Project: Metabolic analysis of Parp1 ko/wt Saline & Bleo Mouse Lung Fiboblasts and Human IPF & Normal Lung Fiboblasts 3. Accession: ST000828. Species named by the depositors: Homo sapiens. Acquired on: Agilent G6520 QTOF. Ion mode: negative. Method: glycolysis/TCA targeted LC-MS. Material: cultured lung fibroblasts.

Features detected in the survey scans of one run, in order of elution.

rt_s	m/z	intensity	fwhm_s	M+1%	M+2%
1262	784.074	7.7e2	6	-	-
1262	1187.108	5.5e2	8	-	-
1263	812.120	1.2e3	22	-	-
1263	320.020	1.1e3	17	-	-
1263	272.955	1.0e3	22	-	-
1263	818.067	7.0e2	21	-	-
1263	641.051	5.1e2	18	-	-
1263	529.532	4.9e2	11	-	-
1264	779.100	1.1e3	19	-	-
1264	896.024	1.1e3	5	30	-
1264	521.009	6.4e2	6	-	-
1264	929.052	5.7e2	17	83	-
1265	389.044	1.2e3	14	-	-
1265	520.519	8.9e2	17	-	-
1265	856.980	7.7e2	13	-	-
1265	367.087	5.1e2	11	-	-
1266	119.135	1.2e3	49	-	-
1266	762.090	1.1e3	18	-	-
1266	814.087	8.7e2	10	-	-
1266	176.979	6.4e2	17	-	-
1266	243.484	5.8e2	7	-	-
1267	378.527	1.1e3	16	-	-
1267	782.022	5.4e2	14	-	-
1268	294.996	9.2e2	18	-	-
1268	116.967	8.2e2	7	-	-
1268	609.027	7.9e2	28	-	-
1268	135.046	6.0e2	19	-	-
1268	453.528	6.0e2	10	-	-
1268	293.994	5.6e2	13	-	-
1268	117.014	5.2e2	38	-	-
1269	882.022	6.2e2	50	-	-
1269	318.513	6.0e2	8	-	-
1269	440.931	5.3e2	10	-	-
1269	241.216	5.0e2	34	-	-
1269	790.060	5.0e2	10	-	-
1270	193.053	6.5e2	26	-	-
1270	412.528	5.7e2	12	-	-
1270	233.925	5.4e2	7	-	-
1271	176.984	7.8e2	26	-	-
1271	332.916	5.5e2	8	-	-
1272	284.269	8.9e2	28	-	-
1272	129.091	6.3e2	14	-	-
1272	444.917	6.2e2	15	-	-
1272	868.009	5.7e2	17	-	-
1272	884.008	5.1e2	20	-	-
1272	338.899	4.7e2	14	-	-
1274	197.040	1.1e3	34	-	-
1274	383.545	1.1e3	24	-	-
1274	304.010	1.0e3	15	-	-
1274	176.043	8.9e2	13	-	-
1275	195.905	7.5e2	37	-	-
1275	252.919	5.6e2	18	-	-
1275	196.905	4.9e2	8	-	-
1276	322.934	1.2e3	20	-	-
1276	788.074	9.6e2	18	43	-
1276	199.001	7.7e2	27	-	-
1276	116.967	7.4e2	11	-	-
1276	285.095	6.2e2	7	-	-
1276	314.910	5.9e2	5	-	-
1276	332.911	5.7e2	7	-	-
1276	260.920	5.5e2	23	-	-
1276	299.005	5.4e2	27	-	-
1276	395.864	4.8e2	24	-	-
1277	786.037	6.9e2	26	-	-
1277	400.907	6.7e2	16	-	-
1277	310.904	5.9e2	32	-	-
1277	176.895	5.5e2	21	-	-
1278	393.543	5.7e2	8	-	-
1278	518.846	5.2e2	18	-	-
1279	578.815	4.8e2	9	-	-
1280	304.007	7.2e2	13	-	-
1280	384.965	5.1e2	24	-	-
1280	397.023	5.0e2	8	-	-
1281	229.009	7.8e2	9	-	-
1281	338.891	6.5e2	15	-	-
1281	192.024	5.1e2	33	-	-
1281	534.805	5.1e2	14	-	-
1282	304.916	4.9e2	7	-	-
1283	119.136	1.1e3	32	-	-
1283	335.903	6.3e2	33	-	-
1283	444.911	5.8e2	6	-	-
1284	332.916	8.1e2	34	-	-
1284	958.232	8.0e2	13	-	-
1284	1008.000	7.8e2	21	-	-
1284	768.092	6.5e2	4	-	-
1285	261.059	9.9e2	26	-	-
1285	337.899	7.6e2	11	-	-
1286	313.906	5.9e2	17	-	-
1287	129.091	5.4e2	36	-	-
1288	176.045	8.3e2	25	-	-
1288	249.035	8.2e2	29	-	-
1288	440.872	6.0e2	30	-	-
1288	709.942	4.8e2	9	-	-
1289	257.924	1.1e3	51	-	-
1289	235.178	5.3e2	11	-	-
1289	214.913	4.8e2	13	-	-
1290	318.512	1.0e3	8	-	-
1291	404.054	1.2e3	10	-	-
1291	337.895	7.2e2	12	-	-
1291	152.936	7.0e2	18	-	-
1292	249.039	1.1e3	10	-	-
1292	208.072	7.1e2	8	-	-
1292	176.980	5.8e2	10	-	-
1292	489.279	4.7e2	29	-	-
1293	335.901	8.1e2	31	-	-
1293	276.930	7.0e2	7	-	-
1293	364.886	5.8e2	26	-	-
1293	331.917	5.0e2	15	-	-
1293	192.022	4.9e2	7	-	-
1294	314.904	9.8e2	16	-	-
1294	299.003	5.4e2	13	-	-
1295	581.951	5.8e2	15	-	-
1296	324.942	5.2e2	6	-	-
1296	994.023	4.7e2	21	-	-
1297	209.935	7.8e2	14	-	-
1298	318.509	1.2e3	78	-	-
1299	311.908	6.4e2	21	-	-
1299	398.860	4.7e2	27	-	-
1300	116.965	7.6e2	19	-	-
1300	143.107	7.3e2	37	-	-
1300	274.881	5.5e2	15	-	-
1301	260.914	7.1e2	14	-	-
1301	693.969	6.1e2	66	-	-
1301	134.893	6.1e2	40	-	-
1301	299.001	5.4e2	9	-	-
1301	418.914	5.3e2	8	-	-
1301	223.020	4.8e2	7	-	-
1302	155.943	7.6e2	5	-	-
1302	259.020	6.7e2	23	-	-
1302	534.807	6.1e2	21	-	-
1302	378.989	6.0e2	39	-	-
1303	198.954	7.0e2	13	-	-
1303	115.075	6.9e2	44	-	-
1303	208.070	6.0e2	14	-	-
1303	378.992	5.6e2	6	-	-
1303	395.862	5.0e2	6	-	-
1304	310.900	8.6e2	23	-	-
1304	1007.987	7.4e2	10	-	-
1304	978.975	7.4e2	62	-	-
1304	1012.975	7.2e2	5	-	-
1304	856.981	7.1e2	42	-	-
1305	366.933	1.2e3	22	-	-
1305	549.947	1.2e3	19	-	-
1305	529.963	9.3e2	18	-	-
1305	229.009	7.2e2	10	-	-
1305	260.917	7.0e2	18	-	-
1305	329.921	6.3e2	39	-	-
1306	563.932	9.5e2	18	-	-
1306	466.507	6.6e2	15	-	-
1307	882.016	6.6e2	12	-	-
1307	982.404	6.1e2	14	-	-
1307	449.002	6.0e2	10	-	-
1307	625.932	4.9e2	15	-	-
1308	543.938	1.0e3	18	-	-
1308	340.938	1.0e3	9	-	-
1308	398.544	5.9e2	11	-	-
1309	517.469	8.5e2	11	-	-
1309	304.918	6.3e2	18	-	-
1309	503.999	5.9e2	12	-	-
1309	583.965	5.6e2	14	-	-
1310	340.941	1.1e3	18	-	-
1310	661.936	9.6e2	12	-	-
1310	1012.981	8.9e2	8	-	-
1310	244.952	8.7e2	16	-	-
1310	171.139	6.8e2	15	-	-
1310	444.915	6.4e2	18	-	-
1310	524.961	5.5e2	9	-	-
1311	408.013	1.1e3	16	-	-
1311	623.942	9.9e2	21	-	-
1311	1034.979	8.1e2	19	-	-
1311	285.095	7.8e2	10	-	-
1311	392.903	7.4e2	6	-	-
1311	503.992	6.6e2	17	-	-
1311	603.957	6.0e2	22	-	-
1311	609.956	5.8e2	26	-	-
1312	275.014	7.7e2	12	-	-
1312	529.968	7.6e2	9	-	-
1312	174.988	7.4e2	7	-	-
1312	814.088	6.5e2	16	-	-
1312	201.025	5.6e2	12	-	-
1312	241.217	5.0e2	28	-	-
1312	578.814	4.8e2	24	-	-
1312	994.021	4.7e2	25	-	-
1313	314.907	9.3e2	23	-	-
1313	116.963	6.1e2	4	-	-
1313	235.177	5.3e2	11	-	-
1313	958.323	5.3e2	13	-	-
1313	548.946	5.3e2	17	-	-
1313	909.056	5.0e2	35	-	-
1314	288.952	6.6e2	11	-	-
1314	235.181	5.2e2	14	-	-
1314	417.530	5.2e2	14	-	-
1314	728.992	4.7e2	52	-	-
1314	197.038	1.0e3	21	-	-
1314	310.901	1.0e3	48	-	-
1314	260.921	6.7e2	9	-	-
1314	121.031	6.1e2	7	-	-
1314	299.003	5.3e2	11	-	-
1314	173.076	4.8e2	13	-	-
1315	882.028	5.5e2	12	-	-
1316	337.896	7.6e2	20	-	-
1316	382.550	7.3e2	10	-	-
1316	196.903	6.8e2	24	-	-
1316	518.846	6.6e2	44	-	-
1316	558.060	6.2e2	45	-	-
1316	195.906	5.4e2	13	-	-
1316	414.876	5.0e2	20	-	-
1316	281.246	4.8e2	7	-	-
1317	274.878	5.8e2	19	-	-
1317	534.804	5.2e2	23	-	-
1317	984.983	4.8e2	7	-	-
1317	957.253	4.7e2	11	-	-
1317	352.853	4.7e2	29	-	-
1318	474.839	1.2e3	47	-	-
1318	157.124	1.1e3	6	-	-
1318	199.001	1.0e3	17	-	-
1318	193.053	7.7e2	29	-	-
1318	229.011	6.9e2	15	-	-
1318	476.837	5.7e2	13	-	-
1318	456.834	5.4e2	7	-	-
1318	397.865	5.3e2	20	-	-
1318	742.073	5.2e2	8	-	-
1318	287.912	5.0e2	6	-	-
1319	119.136	9.6e2	7	-	-
1319	199.169	5.6e2	4	-	-
1320	755.984	1.1e3	35	-	-
1320	256.235	1.0e3	223	-	-
1320	129.090	5.0e2	6	-	-
1323	380.903	7.2e2	30	-	-
1323	275.018	5.7e2	17	-	-
1324	209.932	1.0e3	41	-	-
1324	249.037	7.9e2	13	-	-
1324	338.898	7.0e2	19	-	-
1324	299.006	5.0e2	8	-	-
1325	978.978	8.6e2	19	-	-
1325	331.917	7.2e2	33	-	-
1325	152.933	6.0e2	20	-	-
1325	989.016	4.8e2	14	-	-
1326	155.946	9.7e2	34	-	-
1327	186.973	6.1e2	41	-	-
1327	313.903	6.0e2	9	-	-
1328	115.074	6.7e2	38	-	-
1328	171.099	6.3e2	20	-	-
1328	259.014	5.7e2	16	-	-
1329	984.015	9.9e2	7	-	-
1329	324.943	6.6e2	9	-	-
1329	427.018	6.2e2	14	-	-
1329	395.865	5.8e2	15	-	-
1330	116.966	7.3e2	26	-	-
1330	208.072	5.1e2	36	-	-
1331	261.058	1.1e3	24	-	-
1331	335.898	1.1e3	19	-	-
1331	156.943	1.1e3	13	-	-
1331	311.911	8.0e2	29	-	-
1331	1010.017	4.7e2	33	-	-
1332	152.937	5.6e2	10	-	-
1332	193.055	5.4e2	16	-	-
1334	119.135	1.1e3	13	-	-
1334	285.097	1.0e3	19	-	-
1335	287.910	9.1e2	21	-	-
1335	192.956	5.3e2	8	-	-
1336	260.918	7.6e2	52	-	-
1337	440.874	9.3e2	17	-	-
1337	249.034	9.1e2	11	-	-
1337	338.895	7.1e2	15	-	-
1338	338.899	7.5e2	7	-	-
1338	248.968	7.2e2	8	-	-
1338	397.866	5.8e2	16	-	-
1339	259.921	9.8e2	16	-	-
1339	331.914	7.7e2	15	-	-
1339	259.020	4.9e2	13	-	-
1340	121.031	6.3e2	18	-	-
1341	261.057	8.8e2	7	-	-
1341	230.914	6.5e2	39	-	-
1341	329.917	4.9e2	9	-	-
1342	313.906	8.6e2	18	-	-
1342	882.025	7.5e2	35	-	-
1342	534.808	6.2e2	44	-	-
1343	440.866	1.1e3	26	-	-
1343	299.006	4.8e2	8	-	-
1345	324.946	9.6e2	11	-	-
1347	229.009	6.4e2	8	-	-
1347	380.906	5.9e2	22	-	-
1348	176.046	9.5e2	51	-	-
1348	1007.996	6.6e2	45	-	-
1348	989.017	6.1e2	8	-	-
1348	387.021	6.0e2	7	-	-
1348	582.949	4.8e2	4	-	-
1349	305.019	7.1e2	15	-	-
1349	130.088	5.0e2	13	-	-
1351	249.036	7.7e2	22	-	-
1351	456.822	4.9e2	8	-	-
1352	152.936	8.1e2	12	-	-
1352	78.960	7.1e2	16	-	-
1352	143.107	7.0e2	14	-	-
1353	579.926	1.0e3	20	-	-
1353	1080.008	6.8e2	58	-	-
1353	424.003	6.4e2	17	-	-
1353	201.029	5.9e2	4	-	-
1353	186.974	5.7e2	22	-	-
1354	226.945	8.3e2	10	-	-
1354	176.043	7.6e2	19	-	-
1354	1044.974	5.9e2	15	-	-
1355	259.922	8.0e2	6	-	-
1355	226.939	7.4e2	10	-	-
1356	545.962	1.0e3	8	-	-
1356	808.109	7.5e2	6	-	-
1356	533.465	7.5e2	8	76	-
1356	272.472	6.8e2	13	-	-
1356	625.955	5.5e2	9	-	-
1356	195.903	5.3e2	10	-	-
1357	659.923	8.1e2	14	-	-
1357	709.937	6.5e2	19	-	-
1357	115.076	6.5e2	57	-	-
1357	229.013	6.1e2	12	-	-
1357	259.018	5.1e2	9	-	-
1357	867.996	4.8e2	20	-	-
1358	158.925	1.0e3	19	-	-
1358	755.987	9.7e2	17	-	-
1358	563.939	6.8e2	22	-	-
1358	582.940	6.3e2	9	-	-
1359	340.939	8.8e2	23	-	-
1359	313.907	7.4e2	18	-	-
1359	444.018	6.6e2	18	-	-
1359	338.901	6.3e2	10	-	-
1359	524.986	6.2e2	12	-	-
1360	362.047	8.7e2	20	-	-
1360	252.920	8.2e2	22	-	-
1360	464.990	7.8e2	13	-	-
1360	226.941	7.0e2	11	-	-
1360	540.950	6.8e2	12	-	-
1360	487.294	6.2e2	11	-	-
1361	143.105	6.5e2	10	-	-
1361	171.137	6.1e2	47	-	-
1361	229.010	6.0e2	16	-	-
1361	403.550	5.9e2	15	-	-
1361	808.098	5.5e2	8	-	-
1362	366.935	1.1e3	23	-	-
1362	155.947	9.7e2	31	-	-
1362	565.940	9.7e2	18	-	-
1362	176.046	7.6e2	11	-	-
1363	324.943	1.1e3	11	-	-
1363	176.981	6.6e2	10	-	-
1363	884.006	5.9e2	17	-	-
1363	398.860	5.3e2	21	-	-
1363	299.005	5.0e2	13	-	-
1363	518.852	4.9e2	16	-	-
1364	545.964	7.2e2	8	-	-
1364	479.962	4.9e2	18	-	-
1365	276.934	7.2e2	6	-	-
1366	558.062	6.6e2	30	-	-
1367	241.217	5.9e2	15	-	-
1368	119.136	1.0e3	10	-	-
1368	129.092	5.3e2	9	-	-
1369	338.896	8.5e2	52	-	-
1369	337.900	7.1e2	12	-	-
1369	143.107	7.1e2	46	-	-
1370	208.069	5.9e2	19	-	-
1370	808.116	5.4e2	14	-	-
1370	518.850	4.8e2	16	-	-
1371	198.954	6.0e2	13	-	-
1371	227.202	6.0e2	13	-	-
1371	378.989	5.2e2	51	-	-
1372	209.934	8.6e2	19	-	-
1372	214.913	6.4e2	44	-	-
1372	395.863	5.9e2	51	-	-
1372	397.863	5.7e2	23	-	-
1372	984.947	4.9e2	12	-	-
1373	229.014	5.3e2	15	-	-
1373	742.069	5.3e2	15	-	-
1374	487.286	7.0e2	19	-	-
1375	337.897	1.0e3	45	-	-
1375	121.031	7.2e2	4	-	-
1375	275.014	5.0e2	12	-	-
1376	212.930	5.7e2	18	-	-
1377	194.910	1.2e3	26	-	-
1377	276.935	8.5e2	10	-	-
1377	214.916	6.4e2	26	-	-
1378	211.933	6.8e2	6	-	-
1378	274.881	6.0e2	9	-	-
1379	311.909	1.0e3	52	-	-
1379	193.053	6.8e2	21	-	-
1380	314.910	1.1e3	7	-	-
1380	313.910	8.7e2	13	-	-
1380	284.267	7.2e2	41	-	-
1380	289.910	5.4e2	4	-	-
1381	248.970	9.7e2	82	-	-
1383	984.002	1.2e3	28	-	-
1383	186.974	6.6e2	22	-	-
1383	299.002	5.3e2	10	-	-
1384	331.918	8.3e2	33	-	-
1384	230.915	7.0e2	31	-	-
1384	329.917	6.7e2	11	-	-
1384	259.016	5.7e2	19	-	-
1385	285.100	9.5e2	55	-	-
1385	249.036	8.9e2	14	-	-
1385	186.971	8.1e2	23	-	-
1385	229.012	6.3e2	13	-	-
1385	173.077	5.4e2	55	-	-
1385	362.051	5.2e2	9	-	-
